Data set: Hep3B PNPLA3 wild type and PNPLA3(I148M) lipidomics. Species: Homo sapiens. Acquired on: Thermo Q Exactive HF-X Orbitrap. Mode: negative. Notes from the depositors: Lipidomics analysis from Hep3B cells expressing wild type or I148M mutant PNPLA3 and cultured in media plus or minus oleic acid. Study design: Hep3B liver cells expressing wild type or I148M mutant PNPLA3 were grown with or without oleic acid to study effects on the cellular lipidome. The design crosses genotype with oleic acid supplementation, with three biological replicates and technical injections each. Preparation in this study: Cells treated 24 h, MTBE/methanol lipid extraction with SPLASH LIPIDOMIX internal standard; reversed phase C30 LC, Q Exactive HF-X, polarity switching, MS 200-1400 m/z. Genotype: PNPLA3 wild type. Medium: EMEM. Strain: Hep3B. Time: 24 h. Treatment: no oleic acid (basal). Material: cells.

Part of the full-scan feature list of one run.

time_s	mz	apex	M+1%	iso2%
909	709.544	4.8e4	48	-
909	1289.844	4.4e4	78	-
910	906.635	8.6e4	53	-
910	754.576	5.1e4	-	-
910	689.536	4.6e4	-	-
911	814.643	2.9e5	56	16
912	1016.726	2.2e5	58	22
912	702.545	4.9e4	54	-
913	733.544	3.8e4	54	-
915	758.571	2.7e5	47	18
915	1068.687	1.5e5	56	22
915	596.563	9.1e4	57	-
915	664.550	7.2e4	57	-
915	894.622	5.8e4	-	-
916	728.561	2.7e5	40	13
916	1187.751	1.4e5	69	32
916	890.589	7.0e4	-	-
916	700.610	5.1e4	55	-
917	1032.721	1.8e5	62	25
917	824.664	1.0e5	53	-
917	938.656	1.0e5	57	-
917	768.597	7.9e4	34	-
919	934.656	4.0e4	-	-
919	820.584	2.9e5	55	-
920	869.677	1.3e5	-	-
920	1534.896	4.8e4	77	-
921	846.624	2.6e5	-	-
921	875.686	4.7e4	69	-
922	872.638	7.0e4	49	-
923	219.878	8.7e4	-	-
923	1044.857	5.3e4	70	-
924	763.604	1.1e5	-	-
924	860.590	8.4e4	-	-
924	1097.860	7.1e4	-	-
924	1255.770	4.9e4	85	-
925	990.710	3.3e5	66	21
925	847.626	1.6e5	-	-
925	1246.765	1.5e5	69	28
925	846.563	1.5e5	47	-
925	910.654	7.0e4	-	-
925	944.704	6.1e4	61	-
925	1058.697	4.8e4	66	-
925	829.588	4.5e4	-	-
925	1168.749	3.9e4	54	-
926	808.587	3.1e5	50	14
926	1369.857	2.9e5	68	-
926	868.606	1.9e5	61	21
926	840.658	1.9e5	66	-
926	681.579	1.7e5	40	-
926	677.545	1.7e5	-	-
926	654.560	1.3e5	-	-
926	885.636	1.2e5	44	-
926	908.642	1.1e5	60	-
926	618.583	7.5e4	36	-
926	1132.775	4.9e4	100	-
926	1399.803	4.8e4	88	-
926	914.550	4.7e4	66	-
926	757.622	4.4e4	50	-
927	1331.816	2.1e5	75	27
927	1437.842	4.8e4	84	-
928	678.604	1.5e5	41	-
928	839.619	4.6e4	-	-
929	622.578	2.0e5	40	-
929	1371.864	1.0e5	38	-
929	821.611	5.9e4	-	-
929	958.628	5.4e4	63	-
930	690.566	2.2e5	39	-
930	730.576	7.5e4	69	-
930	242.995	4.4e4	-	-
930	1464.332	4.4e4	91	95
931	655.563	2.3e5	44	13
931	802.561	7.0e4	-	-
931	1182.775	5.7e4	62	-
931	1401.885	4.3e4	84	-
932	628.544	2.3e5	43	35
932	592.567	1.2e5	-	-
932	752.551	7.3e4	-	-
932	848.627	5.1e4	-	-
934	979.635	5.2e4	-	-
935	673.482	1.4e5	-	-
935	816.613	7.8e4	-	-
935	348.954	5.9e4	-	-
935	582.881	5.4e4	-	-
935	244.900	3.9e4	-	-
936	911.649	1.8e5	50	17
936	872.617	1.7e5	87	27
936	1192.794	9.5e4	60	-
936	866.630	7.2e4	54	-
936	1084.713	7.1e4	67	-
936	314.112	5.3e4	-	-
937	1154.778	1.3e5	70	32
937	703.590	7.9e4	37	-
938	764.603	1.8e5	47	-
938	693.652	1.6e5	-	-
938	769.624	1.3e5	51	-
938	696.616	1.1e5	43	-
938	890.694	1.1e5	-	-
938	214.378	9.7e4	-	-
938	776.641	7.0e4	-	-
939	808.667	3.1e5	49	-
939	720.576	1.9e5	58	-
939	652.589	1.5e5	56	-
939	300.096	1.4e5	-	-
939	871.663	1.4e5	63	32
939	990.647	1.1e5	54	-
939	827.599	6.9e4	-	-
939	880.607	5.4e4	-	-
939	648.469	4.6e4	-	-
939	297.059	4.5e4	-	-
939	227.982	4.1e4	-	-
939	643.459	4.0e4	-	-
939	681.613	3.8e4	-	-
939	302.829	3.7e4	-	-
940	761.640	1.5e5	52	-
940	810.602	8.6e4	-	-
940	1163.751	5.6e4	94	-
940	645.449	5.2e4	-	-
940	630.544	4.7e4	-	-
940	595.325	4.5e4	-	-
940	401.083	3.9e4	-	-
941	628.544	1.7e5	-	-
941	592.568	1.2e5	-	-
941	462.323	3.8e4	-	-
942	780.593	7.0e4	-	-
942	1259.583	5.2e4	-	-
942	754.577	5.1e4	-	-
942	818.590	3.7e4	-	-
943	796.587	1.2e5	-	-
943	678.549	8.6e4	-	-
943	694.655	7.1e4	-	-
943	798.659	3.3e5	-	-
943	778.637	1.0e5	-	-
943	649.514	9.5e4	-	-
943	875.671	5.3e4	-	-
943	857.229	4.8e4	-	-
943	749.603	4.8e4	-	-
943	828.574	4.6e4	-	-
943	1077.608	4.3e4	-	-
943	611.563	3.9e4	-	-
944	987.633	1.8e5	-	-
944	1293.841	5.2e4	-	-
944	1009.624	5.2e4	-	-
944	909.689	5.1e4	-	-
944	857.200	5.0e4	-	-
944	791.611	4.2e4	-	-
944	983.620	3.8e4	-	-
944	229.144	3.7e4	-	-
945	1061.637	2.0e5	65	24
945	847.647	1.3e5	52	-
945	1055.621	1.2e5	67	-
945	1670.353	1.1e5	103	49
945	941.638	9.3e4	79	-
945	1124.613	5.8e4	-	-
945	267.010	4.1e4	-	-
946	1197.612	6.7e4	-	-
946	1191.595	6.1e4	-	-
946	1039.644	5.6e4	-	-
946	214.419	3.9e4	-	-
946	530.310	3.9e4	-	-
947	870.668	1.7e5	-	-
947	840.574	1.7e5	54	-
947	792.614	1.3e5	-	-
947	1129.625	1.2e5	55	-
947	799.661	1.1e5	-	-
947	988.637	1.0e5	40	-
947	983.841	8.0e4	47	-
947	971.656	7.6e4	67	-
947	915.634	7.5e4	-	-
947	865.042	6.0e4	-	-
947	1129.746	6.0e4	75	-
947	1051.826	5.4e4	78	-
947	1104.734	4.9e4	-	-
947	850.404	4.7e4	-	-
947	658.477	4.5e4	-	-
947	743.634	4.2e4	-	-
947	485.420	4.0e4	-	-
949	738.587	1.7e5	31	-
949	1399.867	1.4e5	74	42
949	1353.863	9.1e4	74	-
949	874.668	8.9e4	-	-
949	995.657	8.8e4	-	-
949	914.590	5.1e4	-	-
949	1078.619	4.5e4	-	-
950	746.571	3.5e5	49	10
950	779.567	1.2e5	-	-
950	1234.765	9.9e4	84	-
950	1409.888	9.7e4	74	-
950	710.650	8.9e4	-	-
950	737.580	8.8e4	-	-
950	1123.608	8.2e4	-	-
950	1190.770	7.9e4	67	-
950	670.599	7.6e4	47	-
950	750.626	6.2e4	-	-
950	665.626	5.4e4	-	-
950	727.600	4.9e4	-	-
950	1192.598	4.1e4	-	-
950	243.160	3.8e4	-	-
951	800.610	1.1e5	-	-
951	861.688	1.1e5	-	-
951	367.264	7.1e4	-	-
